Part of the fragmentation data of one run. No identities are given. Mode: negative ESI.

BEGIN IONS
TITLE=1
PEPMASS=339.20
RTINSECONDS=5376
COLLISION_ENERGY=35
321.261 100
323.268 47
183.042 46
183.977 11
294.764 7
198.213 7
271.231 6
253.071 5
224.848 4
281.327 4
293.357 4
311.379 3
170.034 3
END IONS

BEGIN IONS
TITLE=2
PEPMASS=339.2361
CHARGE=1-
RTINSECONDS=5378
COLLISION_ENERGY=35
321.224 100
183.047 51
323.313 45
295.263 15
196.954 13
184.051 10
267.285 9
271.315 8
239.124 5
321.923 4
169.927 4
303.136 4
197.968 3
END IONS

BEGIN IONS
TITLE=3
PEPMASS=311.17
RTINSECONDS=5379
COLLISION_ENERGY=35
182.983 100
293.192 70
249.202 32
184.010 31
267.294 21
247.283 13
197.066 12
169.956 9
209.232 4
292.137 4
END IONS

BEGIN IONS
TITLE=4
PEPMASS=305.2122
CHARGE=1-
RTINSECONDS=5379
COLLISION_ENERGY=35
287.278 100
261.171 6
END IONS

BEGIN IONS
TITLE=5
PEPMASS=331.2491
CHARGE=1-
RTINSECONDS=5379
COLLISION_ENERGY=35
313.354 100
251.212 23
287.025 14
295.043 9
284.972 6
255.100 5
235.222 3
245.005 3
END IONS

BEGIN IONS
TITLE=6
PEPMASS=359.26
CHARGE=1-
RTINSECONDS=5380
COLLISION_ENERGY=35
341.328 100
343.148 5
END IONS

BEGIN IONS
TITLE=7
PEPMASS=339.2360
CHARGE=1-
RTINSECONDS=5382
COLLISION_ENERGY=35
321.284 100
182.948 49
323.235 43
295.188 14
183.907 10
196.990 10
303.272 7
271.269 5
277.310 4
279.246 3
END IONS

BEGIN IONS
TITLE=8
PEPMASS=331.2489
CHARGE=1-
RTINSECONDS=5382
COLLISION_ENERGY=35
313.208 100
295.284 11
259.158 10
223.823 4
269.092 4
314.205 3
END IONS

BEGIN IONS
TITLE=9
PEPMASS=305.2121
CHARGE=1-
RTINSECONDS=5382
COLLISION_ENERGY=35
287.230 100
261.316 5
END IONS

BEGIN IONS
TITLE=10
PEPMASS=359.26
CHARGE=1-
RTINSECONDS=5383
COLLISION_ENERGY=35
341.322 100
343.412 4
END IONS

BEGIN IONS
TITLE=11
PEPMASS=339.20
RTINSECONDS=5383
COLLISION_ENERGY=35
321.258 100
183.023 39
323.297 35
295.334 12
197.094 9
245.141 5
183.986 4
END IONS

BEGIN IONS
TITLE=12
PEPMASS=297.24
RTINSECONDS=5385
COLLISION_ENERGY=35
183.041 100
197.145 27
262.023 26
169.122 21
254.960 14
184.071 11
240.300 11
281.011 11
260.922 10
282.140 9
155.145 8
153.094 8
251.209 7
197.944 7
185.058 7
179.010 6
236.837 6
210.996 5
213.161 4
212.170 4
267.009 3
280.320 3
133.069 3
END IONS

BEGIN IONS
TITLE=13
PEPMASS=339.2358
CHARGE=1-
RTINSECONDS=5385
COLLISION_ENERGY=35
321.322 100
183.022 87
323.375 63
184.034 13
303.137 7
197.029 6
243.213 5
275.159 5
197.982 5
271.323 5
277.245 4
267.217 4
169.922 3
285.140 3
207.246 3
END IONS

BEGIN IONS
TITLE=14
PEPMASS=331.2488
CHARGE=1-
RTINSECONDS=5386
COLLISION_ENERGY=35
313.257 100
253.167 46
284.909 13
274.960 11
216.883 9
311.000 3
295.204 3
END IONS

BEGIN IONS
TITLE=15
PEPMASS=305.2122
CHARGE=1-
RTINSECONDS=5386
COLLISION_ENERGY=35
287.273 100
END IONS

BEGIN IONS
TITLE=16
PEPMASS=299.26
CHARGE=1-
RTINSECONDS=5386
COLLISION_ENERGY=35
281.297 100
255.275 69
237.273 36
283.197 20
261.916 15
282.224 13
264.035 12
225.279 9
284.026 9
271.129 6
185.177 6
254.077 6
230.996 6
241.069 5
239.190 4
221.112 4
132.890 4
263.209 4
251.236 3
264.962 3
219.216 3
END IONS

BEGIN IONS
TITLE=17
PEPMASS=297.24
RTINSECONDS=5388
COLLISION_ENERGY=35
279.275 100
253.307 45
182.962 41
197.097 32
169.026 23
198.057 11
251.140 10
280.192 10
184.053 8
262.038 8
235.241 5
236.989 5
239.056 4
243.108 4
170.098 4
240.173 4
113.044 3
END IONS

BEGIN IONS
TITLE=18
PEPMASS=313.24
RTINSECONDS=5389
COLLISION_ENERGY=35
295.175 100
253.289 74
269.281 48
197.230 18
213.199 16
267.269 11
249.246 11
277.236 9
199.155 7
186.063 7
185.094 6
285.034 5
296.101 5
183.053 5
184.049 4
214.120 4
189.138 3
END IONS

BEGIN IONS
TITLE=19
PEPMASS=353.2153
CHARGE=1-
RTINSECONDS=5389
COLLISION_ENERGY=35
335.264 100
337.328 26
259.220 15
317.109 5
END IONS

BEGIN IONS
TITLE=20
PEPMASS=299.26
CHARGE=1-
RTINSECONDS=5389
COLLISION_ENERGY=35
281.320 100
255.178 44
283.227 27
263.869 21
237.147 19
262.877 14
239.043 9
225.067 7
197.221 7
198.217 6
93.048 5
211.086 5
271.260 5
170.175 5
209.121 4
END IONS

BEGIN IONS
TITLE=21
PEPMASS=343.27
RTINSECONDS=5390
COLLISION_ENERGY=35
325.275 100
259.160 6
297.190 5
327.359 5
299.200 4
271.258 4
285.239 4
201.046 3
326.306 3
242.838 3
307.296 3
215.215 3
END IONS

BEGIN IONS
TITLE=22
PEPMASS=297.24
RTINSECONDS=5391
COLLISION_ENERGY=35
279.247 100
253.292 30
183.017 22
197.174 17
169.144 13
261.727 11
184.037 4
END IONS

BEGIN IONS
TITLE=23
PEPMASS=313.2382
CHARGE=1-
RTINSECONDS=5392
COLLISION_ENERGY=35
295.247 100
251.300 45
253.243 36
297.290 13
185.031 13
267.277 11
267.959 10
199.191 9
255.121 7
197.230 7
186.081 5
285.344 5
134.942 4
249.266 3
END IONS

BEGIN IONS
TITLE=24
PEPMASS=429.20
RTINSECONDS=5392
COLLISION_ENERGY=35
349.402 100
END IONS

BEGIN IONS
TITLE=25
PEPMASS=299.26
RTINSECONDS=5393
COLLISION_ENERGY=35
281.218 100
283.270 44
280.200 21
263.153 17
199.178 14
185.085 14
181.167 10
261.845 8
263.861 8
197.978 7
284.299 6
239.112 6
240.060 6
260.838 5
251.275 5
205.234 5
266.201 5
267.081 4
243.002 4
169.135 4
285.211 4
127.162 4
230.888 4
END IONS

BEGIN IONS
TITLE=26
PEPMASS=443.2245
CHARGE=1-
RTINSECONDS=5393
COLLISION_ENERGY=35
425.257 100
335.211 38
242.881 29
397.374 28
381.430 28
359.319 21
398.390 20
323.015 19
151.023 19
353.389 18
339.312 17
388.250 14
259.284 11
374.902 11
378.992 10
180.825 9
380.686 9
367.254 8
256.849 8
293.186 8
399.681 8
313.157 8
253.171 7
389.711 7
427.483 7
355.339 7
407.356 6
390.688 6
297.290 6
219.137 6
283.201 5
277.259 5
266.203 5
317.225 5
374.183 5
400.388 4
END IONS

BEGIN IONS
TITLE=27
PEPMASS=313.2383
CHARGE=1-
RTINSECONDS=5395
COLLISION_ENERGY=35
295.195 100
251.272 67
253.300 66
269.279 32
184.972 22
297.344 13
235.168 12
268.243 11
197.191 5
271.019 5
248.186 4
272.009 4
256.966 4
277.212 4
213.213 4
199.056 3
186.159 3
242.143 3
END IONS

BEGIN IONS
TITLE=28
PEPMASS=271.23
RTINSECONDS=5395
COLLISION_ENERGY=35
253.264 100
225.168 60
227.118 26
235.239 16
211.161 10
169.104 8
200.862 8
197.147 7
255.169 7
128.952 7
166.927 4
243.207 3
END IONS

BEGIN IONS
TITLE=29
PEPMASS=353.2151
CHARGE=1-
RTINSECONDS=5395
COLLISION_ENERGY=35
335.259 100
337.353 19
309.119 9
259.268 5
241.278 4
311.179 3
317.216 3
END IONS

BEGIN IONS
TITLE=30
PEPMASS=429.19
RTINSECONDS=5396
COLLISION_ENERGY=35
349.314 100
411.232 10
341.298 6
350.226 5
331.276 3
END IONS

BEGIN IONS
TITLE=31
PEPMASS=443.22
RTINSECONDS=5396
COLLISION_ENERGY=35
353.350 100
425.202 68
399.289 47
407.352 39
424.354 36
383.332 33
397.322 28
351.344 27
277.318 24
243.192 19
337.378 14
359.326 14
357.230 13
210.917 12
435.300 12
237.204 11
369.130 11
178.114 10
385.391 10
251.157 9
270.098 9
406.326 9
181.190 8
307.170 8
400.271 7
254.942 7
293.248 7
370.312 6
229.185 6
212.962 6
233.245 5
361.073 5
384.034 5
374.099 5
313.028 4
269.080 4
END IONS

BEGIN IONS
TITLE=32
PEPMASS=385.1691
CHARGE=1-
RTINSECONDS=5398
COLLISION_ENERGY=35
305.245 100
367.231 4
END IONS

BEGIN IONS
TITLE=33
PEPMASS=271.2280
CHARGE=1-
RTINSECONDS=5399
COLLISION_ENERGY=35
253.194 100
225.253 34
235.280 24
227.238 21
208.987 12
251.289 10
197.128 10
229.123 7
255.288 6
141.173 4
183.166 4
END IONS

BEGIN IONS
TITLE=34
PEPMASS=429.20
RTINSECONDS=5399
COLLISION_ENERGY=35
349.358 100
331.392 3
END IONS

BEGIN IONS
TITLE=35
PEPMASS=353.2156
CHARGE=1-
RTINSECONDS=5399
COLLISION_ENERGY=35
335.247 100
337.217 28
309.181 6
291.015 5
307.156 3
END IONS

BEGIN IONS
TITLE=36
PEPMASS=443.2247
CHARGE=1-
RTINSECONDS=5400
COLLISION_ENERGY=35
387.366 100
353.293 53
425.295 35
399.493 30
389.460 24
293.083 21
388.304 15
424.404 13
396.716 12
324.001 12
407.480 11
359.193 10
337.315 8
344.308 8
369.214 8
375.446 7
371.321 7
381.207 7
383.348 7
343.333 6
400.209 6
351.128 6
355.141 6
416.206 5
272.322 5
281.135 4
152.982 4
END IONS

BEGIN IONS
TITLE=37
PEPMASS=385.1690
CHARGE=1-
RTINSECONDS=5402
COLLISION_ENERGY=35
305.337 100
367.448 5
END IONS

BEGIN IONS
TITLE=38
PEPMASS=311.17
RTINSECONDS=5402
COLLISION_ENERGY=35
183.074 100
293.180 55
249.273 33
267.235 20
184.013 16
197.046 9
239.302 7
247.266 5
211.990 4
198.067 4
291.350 3
END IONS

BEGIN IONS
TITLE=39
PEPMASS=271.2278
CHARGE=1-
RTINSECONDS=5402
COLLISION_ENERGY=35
253.316 100
235.161 14
197.140 8
183.198 5
151.017 4
169.186 3
211.258 3
201.997 3
END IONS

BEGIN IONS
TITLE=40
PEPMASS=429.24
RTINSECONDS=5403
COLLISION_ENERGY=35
349.398 100
411.157 3
350.240 3
END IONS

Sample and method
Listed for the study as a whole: food metagenome, blank sample
Acquired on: LTQ-FT (Thermo Fisher Scientific)
Run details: organism: food metagenome; food: Yogurt
Project: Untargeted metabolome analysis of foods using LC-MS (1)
